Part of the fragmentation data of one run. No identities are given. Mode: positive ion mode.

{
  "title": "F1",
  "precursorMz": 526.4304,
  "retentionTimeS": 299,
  "msms": {"86.1014": 9,"89.0607": 13,"104.1090": 12,"125.0046": 8,"133.0866": 8,"159.0134": 9,"177.0850": 9,"183.0384": 8,"184.0742": 100,"185.0734": 18,"252.2756": 8,"270.0101": 8,"270.2772": 9,"401.2742": 8}
}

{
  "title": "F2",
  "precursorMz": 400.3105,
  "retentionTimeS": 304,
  "msms": {"93.0548": 54,"123.1082": 45,"136.0802": 40,"146.1104": 57,"181.1010": 39,"184.0701": 62,"237.0912": 41,"239.2486": 41,"332.9426": 37,"341.2676": 46,"400.3106": 100}
}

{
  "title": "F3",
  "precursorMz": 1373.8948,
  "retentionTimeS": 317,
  "msms": {"126.0577": 6,"138.0550": 14,"144.0650": 10,"168.0674": 6,"186.0762": 38,"188.0794": 6,"204.0874": 74,"205.0886": 12,"222.0972": 7,"366.0584": 6,"366.1375": 100,"367.1415": 31,"368.1361": 8,"684.6409": 8}
}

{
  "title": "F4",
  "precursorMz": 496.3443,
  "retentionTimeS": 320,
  "msms": {"104.1085": 41,"117.0962": 8,"125.0011": 7,"142.0255": 8,"184.0734": 100,"185.0767": 12,"186.0806": 8,"226.9333": 11,"226.9603": 8,"258.1920": 7,"313.1835": 7,"322.3447": 18,"323.3471": 9,"351.2648": 9}
}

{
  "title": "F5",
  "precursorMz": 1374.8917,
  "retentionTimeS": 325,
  "msms": {"126.0517": 9,"138.0557": 12,"144.0664": 15,"168.0662": 17,"186.0746": 41,"204.0871": 81,"205.0899": 12,"366.1382": 100,"367.1418": 15,"368.1420": 11,"528.1906": 5,"684.6433": 10,"685.6497": 9,"1364.1674": 5}
}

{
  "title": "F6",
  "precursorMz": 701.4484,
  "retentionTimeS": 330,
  "msms": {"184.0730": 33,"373.2106": 100,"374.2137": 22,"517.3860": 3}
}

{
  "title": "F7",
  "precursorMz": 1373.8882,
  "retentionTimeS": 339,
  "msms": {"126.0532": 11,"138.0562": 7,"145.0546": 4,"168.0634": 9,"184.0764": 4,"186.0766": 38,"204.0869": 90,"205.0902": 9,"366.0813": 8,"366.1397": 100,"367.1430": 31,"368.1443": 4,"495.1445": 4,"684.6472": 5}
}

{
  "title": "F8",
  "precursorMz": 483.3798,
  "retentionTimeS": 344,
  "msms": {"135.0808": 7,"148.0011": 7,"148.0229": 7,"189.0571": 7,"233.2280": 7,"243.1261": 9,"282.2460": 9,"321.2770": 6,"375.2793": 7,"384.2953": 5,"467.2125": 7,"483.3781": 100}
}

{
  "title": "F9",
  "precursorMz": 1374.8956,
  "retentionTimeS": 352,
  "msms": {"98.0610": 4,"126.0502": 5,"138.0556": 7,"144.0634": 7,"168.0640": 6,"186.0761": 52,"204.0862": 72,"205.0904": 7,"206.0925": 4,"366.1395": 100,"367.1400": 21,"368.1435": 7,"810.5969": 5,"835.6642": 4}
}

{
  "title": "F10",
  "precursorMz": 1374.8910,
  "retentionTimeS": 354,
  "msms": {"91.0392": 5,"126.0562": 7,"138.0547": 10,"144.0634": 8,"168.0657": 8,"186.0762": 49,"187.0765": 6,"204.0867": 66,"205.0863": 9,"366.1380": 100,"367.1414": 25,"368.1504": 10,"684.6402": 7,"780.5701": 6}
}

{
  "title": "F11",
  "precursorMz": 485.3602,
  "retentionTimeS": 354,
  "msms": {"105.1028": 5,"173.0221": 4,"184.0767": 4,"214.9816": 4,"271.0449": 4,"470.3179": 4,"483.3745": 7,"485.3588": 100}
}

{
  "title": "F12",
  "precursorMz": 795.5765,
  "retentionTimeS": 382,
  "msms": {"109.1070": 6,"124.9986": 8,"146.9838": 26,"162.9581": 7,"164.9929": 11,"184.0733": 100,"185.0767": 14,"186.0749": 10,"575.5053": 8,"612.5717": 7,"721.4799": 6,"736.5642": 16,"737.4378": 6,"795.5735": 7}
}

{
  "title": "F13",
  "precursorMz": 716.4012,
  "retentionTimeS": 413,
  "msms": {"111.0426": 7,"119.0857": 100,"120.0888": 17,"133.0646": 16,"159.0462": 6,"171.0128": 7,"184.0743": 23,"219.0815": 7,"237.0965": 7,"251.1118": 10,"268.2644": 6,"271.1337": 9,"303.1802": 9,"305.1642": 6}
}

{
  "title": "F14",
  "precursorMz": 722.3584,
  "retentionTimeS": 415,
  "msms": {"119.0863": 20,"120.9545": 8,"135.1225": 11,"184.0746": 100,"185.0780": 16,"185.1349": 9,"186.0546": 10,"233.1795": 9,"292.2984": 12,"310.2676": 8,"393.2386": 8,"654.6366": 10,"719.6329": 11,"722.3582": 60}
}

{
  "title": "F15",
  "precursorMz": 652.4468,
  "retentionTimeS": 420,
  "msms": {"161.1194": 7,"184.0747": 10,"218.1543": 88,"219.1581": 20,"252.2645": 9,"264.2695": 44,"265.2645": 12,"268.2979": 8,"284.2654": 7,"297.2637": 8,"435.2982": 100,"436.3036": 20,"634.6524": 7,"635.6428": 12}
}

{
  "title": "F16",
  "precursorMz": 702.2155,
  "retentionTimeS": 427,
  "msms": {"167.0546": 16,"184.0742": 20,"223.0637": 42,"225.0435": 22,"285.0102": 28,"299.0607": 56,"300.0623": 16,"355.0703": 100,"356.0685": 39,"357.0663": 19,"359.0284": 61,"360.0268": 19,"371.1008": 27,"373.0794": 23}
}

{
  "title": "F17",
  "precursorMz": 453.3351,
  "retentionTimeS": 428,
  "msms": {"105.0701": 6,"158.9580": 6,"180.1855": 7,"186.9492": 7,"186.9955": 6,"187.0354": 100,"188.0416": 15,"198.1831": 5,"205.0408": 9,"228.0624": 5,"247.0202": 6,"453.3352": 11}
}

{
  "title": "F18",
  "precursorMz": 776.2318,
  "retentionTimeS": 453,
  "msms": {"223.0674": 25,"225.0453": 26,"285.0115": 33,"299.0614": 73,"300.0648": 27,"301.0607": 22,"303.0179": 31,"355.0691": 100,"356.0716": 48,"357.0679": 24,"359.0264": 52,"371.1047": 30,"430.0907": 20,"445.1265": 25}
}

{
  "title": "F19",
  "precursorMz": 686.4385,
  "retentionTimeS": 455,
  "msms": {"165.0919": 8,"211.2142": 8,"242.2549": 8,"265.2636": 6,"275.1024": 9,"282.2573": 7,"283.2846": 5,"311.3116": 8,"572.0380": 8,"643.5417": 8,"682.7883": 8,"683.5273": 8,"684.4357": 6,"686.4370": 100}
}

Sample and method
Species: Mus musculus
Instrument: impact
Study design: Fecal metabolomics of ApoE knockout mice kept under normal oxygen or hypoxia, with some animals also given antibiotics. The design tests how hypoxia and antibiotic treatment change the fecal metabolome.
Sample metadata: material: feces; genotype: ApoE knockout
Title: ApoE-Knockout Mice Hypoxia Antibiotics
Keywords: Fecal, Mouse, Hypoxia
Repository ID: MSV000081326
